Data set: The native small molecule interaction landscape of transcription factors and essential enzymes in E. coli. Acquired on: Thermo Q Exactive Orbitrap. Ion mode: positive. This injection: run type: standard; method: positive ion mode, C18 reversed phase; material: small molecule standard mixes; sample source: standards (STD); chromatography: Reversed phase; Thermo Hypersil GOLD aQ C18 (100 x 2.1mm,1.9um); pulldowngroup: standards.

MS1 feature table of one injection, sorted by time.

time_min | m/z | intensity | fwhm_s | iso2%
3.33 | 485.933 | 3.1e4 | 4 | -
3.33 | 460.219 | 2.7e4 | 23 | -
3.33 | 393.999 | 2.7e4 | 4 | -
3.33 | 168.917 | 2.5e4 | 18 | -
3.33 | 220.051 | 2.3e4 | 85 | -
3.33 | 235.049 | 2.2e4 | 21 | -
3.33 | 329.242 | 2.2e4 | 13 | -
3.33 | 411.847 | 2.1e4 | 7 | -
3.33 | 324.877 | 1.9e4 | 28 | -
3.33 | 223.097 | 1.7e4 | 32 | -
3.34 | 403.186 | 3.7e4 | 4 | -
3.34 | 562.232 | 3.2e4 | 11 | -
3.34 | 237.054 | 2.9e4 | 6 | -
3.34 | 438.942 | 2.9e4 | 4 | -
3.34 | 359.169 | 2.7e4 | 6 | -
3.34 | 507.107 | 2.2e4 | 6 | -
3.34 | 689.202 | 1.8e4 | 5 | -
3.34 | 175.112 | 1.8e4 | 17 | -
3.36 | 579.161 | 1.2e5 | 6 | -
3.36 | 404.173 | 4.4e4 | 7 | -
3.36 | 443.196 | 3.7e4 | 10 | -
3.36 | 276.269 | 2.4e4 | 4 | -
3.38 | 451.223 | 1.4e5 | 7 | -
3.38 | 283.144 | 1.1e5 | 5 | -
3.38 | 469.277 | 6.9e4 | 5 | -
3.38 | 392.288 | 2.9e4 | 165 | -
3.38 | 213.959 | 2.1e4 | 20 | -
3.40 | 216.047 | 7.3e4 | 5 | -
3.40 | 464.373 | 7.1e4 | 7 | -
3.40 | 344.270 | 5.0e4 | 4 | -
3.40 | 196.097 | 4.8e4 | 4 | -
3.40 | 438.967 | 2.7e4 | 6 | -
3.40 | 441.067 | 2.5e4 | 4 | -
3.41 | 240.048 | 1.9e5 | 4 | -
3.41 | 190.092 | 1.5e5 | 4 | -
3.41 | 280.040 | 7.6e4 | 5 | -
3.41 | 237.078 | 4.5e4 | 7 | -
3.41 | 233.083 | 4.4e4 | 5 | -
3.41 | 369.066 | 3.2e4 | 14 | -
3.41 | 236.071 | 3.1e4 | 4 | -
3.41 | 175.075 | 3.0e4 | 14 | -
3.41 | 198.149 | 2.8e4 | 5 | -
3.41 | 203.989 | 2.7e4 | 30 | -
3.41 | 168.065 | 2.2e4 | 7 | -
3.41 | 198.037 | 2.1e4 | 6 | -
3.41 | 281.101 | 1.7e4 | 9 | -
3.43 | 413.223 | 2.0e5 | 5 | -
3.43 | 189.576 | 1.8e5 | 4 | -
3.43 | 576.244 | 1.4e5 | 5 | -
3.43 | 284.961 | 1.3e5 | 5 | -
3.43 | 441.201 | 7.1e4 | 12 | -
3.43 | 377.148 | 5.2e4 | 8 | -
3.43 | 200.164 | 4.8e4 | 6 | -
3.43 | 220.075 | 4.5e4 | 6 | -
3.43 | 323.916 | 4.5e4 | 195 | -
3.43 | 248.211 | 2.7e4 | 10 | -
3.43 | 201.865 | 2.3e4 | 17 | -
3.43 | 185.057 | 1.7e4 | 10 | -
3.45 | 286.958 | 1.4e5 | 5 | -
3.45 | 262.089 | 6.2e4 | 3 | -
3.45 | 314.138 | 6.2e4 | 5 | -
3.45 | 303.084 | 4.5e4 | 9 | -
3.45 | 356.112 | 4.4e4 | 9 | -
3.45 | 305.245 | 2.2e4 | 23 | -
3.45 | 390.003 | 2.2e4 | 6 | -
3.45 | 309.935 | 1.9e4 | 9 | -
3.46 | 345.006 | 2.3e5 | 5 | -
3.46 | 173.961 | 2.0e5 | 18 | -
3.46 | 405.007 | 1.9e5 | 5 | -
3.46 | 391.046 | 1.3e5 | 5 | -
3.46 | 179.034 | 1.3e5 | 94 | -
3.46 | 376.024 | 1.2e5 | 5 | -
3.46 | 222.209 | 1.2e5 | 5 | -
3.46 | 363.017 | 1.2e5 | 5 | -
3.46 | 375.037 | 1.0e5 | 4 | -
3.46 | 326.993 | 9.7e4 | 5 | -
3.46 | 414.166 | 8.4e4 | 6 | -
3.46 | 361.050 | 8.4e4 | 6 | -
3.46 | 347.044 | 8.1e4 | 4 | -
3.46 | 390.040 | 8.1e4 | 4 | -
3.46 | 425.048 | 7.2e4 | 3 | -
3.46 | 329.033 | 6.7e4 | 5 | -
3.46 | 381.045 | 6.6e4 | 5 | -
3.46 | 345.080 | 6.1e4 | 5 | -
3.46 | 381.026 | 5.8e4 | 5 | -
3.46 | 362.971 | 5.3e4 | 4 | -
3.46 | 165.051 | 4.3e4 | 17 | -
3.46 | 341.049 | 4.2e4 | 5 | -
3.46 | 225.132 | 4.1e4 | 177 | -
3.46 | 390.169 | 4.1e4 | 6 | -
3.46 | 246.862 | 3.5e4 | 7 | -
3.46 | 304.905 | 3.4e4 | 7 | -
3.46 | 219.949 | 3.2e4 | 5 | -
3.46 | 299.294 | 2.5e4 | 52 | -
3.46 | 329.005 | 2.5e4 | 15 | -
3.46 | 231.048 | 2.1e4 | 42 | -
3.46 | 154.955 | 2.1e4 | 7 | -
3.46 | 221.092 | 2.1e4 | 7 | -
3.48 | 416.171 | 8.5e4 | 7 | -
3.48 | 213.091 | 8.0e4 | 6 | -
